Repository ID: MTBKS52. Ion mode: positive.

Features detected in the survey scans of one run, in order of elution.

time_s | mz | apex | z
176 | 236.943 | 5.1e0 | -
176 | 135.099 | 2.7e1 | -
177 | 436.076 | 8.1e0 | -
177 | 111.019 | 2.0e1 | -
177 | 130.011 | 1.0e1 | -
178 | 116.075 | 5.1e0 | -
179 | 145.927 | 1.4e1 | -
180 | 141.960 | 4.0e1 | -
180 | 186.960 | 3.3e1 | -
180 | 111.022 | 2.2e1 | -
181 | 112.957 | 8.9e0 | -
181 | 114.070 | 5.1e0 | -
181 | 157.032 | 3.0e0 | -
182 | 128.952 | 3.8e1 | -
182 | 158.008 | 1.9e1 | -
184 | 100.510 | 9.1e0 | -
184 | 100.011 | 3.0e0 | -
184 | 143.038 | 3.0e0 | -
185 | 158.002 | 1.7e1 | -
185 | 253.121 | 3.6e1 | -
185 | 236.943 | 8.1e0 | -
186 | 149.039 | 1.1e1 | -
186 | 143.965 | 7.1e0 | -
186 | 183.011 | 4.1e0 | -
187 | 115.966 | 9.5e0 | -
188 | 886.197 | 1.5e1 | -
189 | 154.985 | 9.2e0 | -
189 | 156.970 | 7.1e0 | -
189 | 111.515 | 3.0e0 | -
189 | 111.985 | 1.1e1 | -
189 | 139.974 | 9.5e0 | -
190 | 186.960 | 2.5e1 | -
190 | 102.016 | 5.5e0 | -
190 | 111.019 | 2.2e1 | -
190 | 143.031 | 3.0e0 | -
191 | 114.973 | 1.0e1 | -
191 | 144.081 | 5.2e0 | -
192 | 206.101 | 3.0e1 | -
192 | 102.010 | 6.1e0 | -
192 | 146.060 | 1.8e1 | -
192 | 117.935 | 5.4e0 | -
192 | 136.074 | 3.0e0 | -
193 | 353.091 | 3.0e1 | -
194 | 787.193 | 1.0e1 | -
194 | 195.070 | 7.7e0 | -
195 | 111.020 | 2.6e1 | -
196 | 472.028 | 3.0e0 | -
197 | 596.120 | 5.1e0 | -
197 | 110.020 | 1.0e1 | -
198 | 102.033 | 5.1e0 | -
198 | 130.004 | 5.1e0 | -
199 | 100.505 | 4.1e0 | -
200 | 186.960 | 3.4e1 | -
200 | 758.223 | 1.1e1 | -
200 | 157.041 | 4.1e0 | -
201 | 102.012 | 8.1e0 | -
201 | 102.092 | 3.0e0 | -
201 | 102.015 | 1.0e1 | -
201 | 100.510 | 8.1e0 | -
201 | 321.131 | 7.1e0 | -
201 | 322.073 | 4.1e0 | -
202 | 128.954 | 3.8e1 | -
202 | 114.973 | 1.2e1 | -
203 | 346.212 | 7.1e0 | -
203 | 112.516 | 5.1e0 | -
203 | 190.060 | 5.1e0 | -
204 | 428.166 | 3.0e0 | -
204 | 568.120 | 1.4e1 | -
205 | 130.964 | 3.8e1 | -
205 | 186.956 | 3.0e1 | -
205 | 113.017 | 3.0e0 | -
207 | 131.967 | 4.1e0 | -
207 | 147.046 | 1.8e1 | -
207 | 143.956 | 6.1e0 | -
207 | 154.961 | 4.1e0 | -
207 | 111.513 | 3.0e0 | -
208 | 100.507 | 9.0e0 | -
208 | 423.204 | 4.1e0 | -
208 | 158.004 | 2.4e1 | -
209 | 124.957 | 6.1e0 | -
209 | 207.983 | 3.0e0 | -
209 | 111.981 | 1.3e1 | -
210 | 111.017 | 2.7e1 | -
210 | 112.957 | 1.0e1 | -
210 | 599.147 | 7.8e0 | -
211 | 114.974 | 9.1e0 | -
211 | 172.000 | 5.3e0 | -
211 | 100.507 | 1.0e1 | -
212 | 130.165 | 6.1e0 | -
212 | 102.014 | 1.3e1 | -
213 | 163.102 | 1.6e1 | -
214 | 115.962 | 9.1e0 | -
214 | 145.931 | 1.7e1 | -
215 | 295.120 | 7.7e0 | -
216 | 143.961 | 7.1e0 | -
217 | 634.053 | 3.8e1 | -
217 | 586.270 | 6.1e0 | -
218 | 114.969 | 1.1e1 | -
218 | 369.110 | 1.2e1 | -
219 | 100.513 | 5.1e0 | -
219 | 171.999 | 4.3e0 | -
219 | 112.017 | 1.3e1 | -
220 | 467.125 | 4.0e1 | -
220 | 727.196 | 3.3e1 | -
220 | 463.056 | 5.1e0 | -
220 | 102.010 | 3.0e0 | -
221 | 452.165 | 3.7e1 | -
221 | 293.122 | 3.1e1 | -
221 | 126.957 | 5.1e0 | -
222 | 616.264 | 1.3e1 | -
222 | 143.955 | 8.1e0 | -
223 | 186.963 | 3.4e1 | -
223 | 141.961 | 3.0e1 | -
223 | 158.004 | 2.0e1 | -
223 | 694.324 | 3.8e0 | -
224 | 145.930 | 1.1e1 | -
224 | 130.011 | 9.1e0 | -
225 | 100.508 | 7.1e0 | -
226 | 186.956 | 2.9e1 | -
226 | 111.018 | 2.6e1 | -
226 | 110.018 | 1.2e1 | -
226 | 115.966 | 1.1e1 | -
226 | 154.989 | 7.2e0 | -
227 | 652.064 | 9.1e0 | -
227 | 744.202 | 8.1e0 | -
227 | 724.053 | 3.2e1 | -
227 | 682.067 | 1.7e1 | -
227 | 544.028 | 8.1e0 | -
228 | 338.547 | 3.9e1 | -
228 | 675.094 | 2.9e1 | -
228 | 620.087 | 1.1e1 | -
228 | 567.131 | 4.1e0 | -
228 | 609.105 | 3.9e1 | -
228 | 1184.287 | 1.5e1 | -
228 | 461.096 | 1.3e1 | -
228 | 1181.251 | 4.1e0 | -
229 | 102.012 | 8.1e0 | -
229 | 1222.202 | 4.1e0 | -
230 | 728.210 | 1.4e1 | -
230 | 112.014 | 1.0e1 | -
231 | 340.056 | 7.1e0 | -
231 | 406.172 | 2.2e1 | -
231 | 651.116 | 6.5e0 | -
231 | 100.514 | 5.9e0 | -
232 | 599.606 | 2.4e1 | -
232 | 207.141 | 2.2e1 | -
232 | 1198.187 | 2.2e1 | -
232 | 189.129 | 8.1e0 | -
232 | 592.101 | 2.7e1 | -
232 | 432.246 | 1.6e1 | -
232 | 1186.249 | 5.1e0 | -
232 | 661.074 | 5.1e0 | -
233 | 114.971 | 1.0e1 | -
233 | 549.143 | 8.1e0 | -
233 | 551.187 | 3.0e0 | -
234 | 151.107 | 8.7e0 | -
234 | 463.194 | 9.5e0 | -
234 | 100.510 | 6.1e0 | -
235 | 544.036 | 1.4e1 | -
236 | 663.090 | 1.9e1 | -
237 | 758.227 | 1.1e1 | -
237 | 110.019 | 1.4e1 | -
237 | 115.965 | 8.7e0 | -
238 | 291.177 | 3.3e1 | -
238 | 139.017 | 5.1e0 | -
239 | 111.020 | 2.7e1 | -
239 | 149.953 | 4.1e0 | -
240 | 186.959 | 3.0e1 | -
240 | 111.981 | 1.8e1 | -
240 | 143.962 | 8.6e0 | -
241 | 209.156 | 4.2e1 | -
241 | 207.142 | 1.2e1 | -
241 | 102.017 | 1.0e1 | -
243 | 445.114 | 2.7e1 | -
243 | 416.240 | 1.8e1 | -
244 | 280.036 | 1.1e1 | -
244 | 959.154 | 2.0e1 | -
245 | 110.017 | 7.1e0 | -
245 | 114.074 | 5.1e0 | -
245 | 787.230 | 4.2e1 | -
245 | 293.064 | 3.6e1 | -
245 | 338.861 | 1.1e1 | -
246 | 481.983 | 2.1e1 | -
247 | 431.102 | 3.6e1 | -
247 | 581.152 | 2.9e1 | -
247 | 111.018 | 2.6e1 | -
247 | 158.004 | 1.8e1 | -
248 | 773.194 | 4.3e1 | 1
248 | 159.100 | 2.5e1 | -
248 | 139.989 | 6.1e0 | -
249 | 610.273 | 3.6e1 | -
249 | 1151.260 | 1.8e1 | -
249 | 603.091 | 1.7e1 | -
249 | 594.126 | 1.2e1 | -
249 | 156.971 | 1.0e1 | -
249 | 971.206 | 4.1e0 | -
250 | 610.263 | 4.1e1 | -
250 | 591.618 | 2.3e1 | -
250 | 303.158 | 9.5e0 | -
250 | 310.038 | 2.4e1 | -
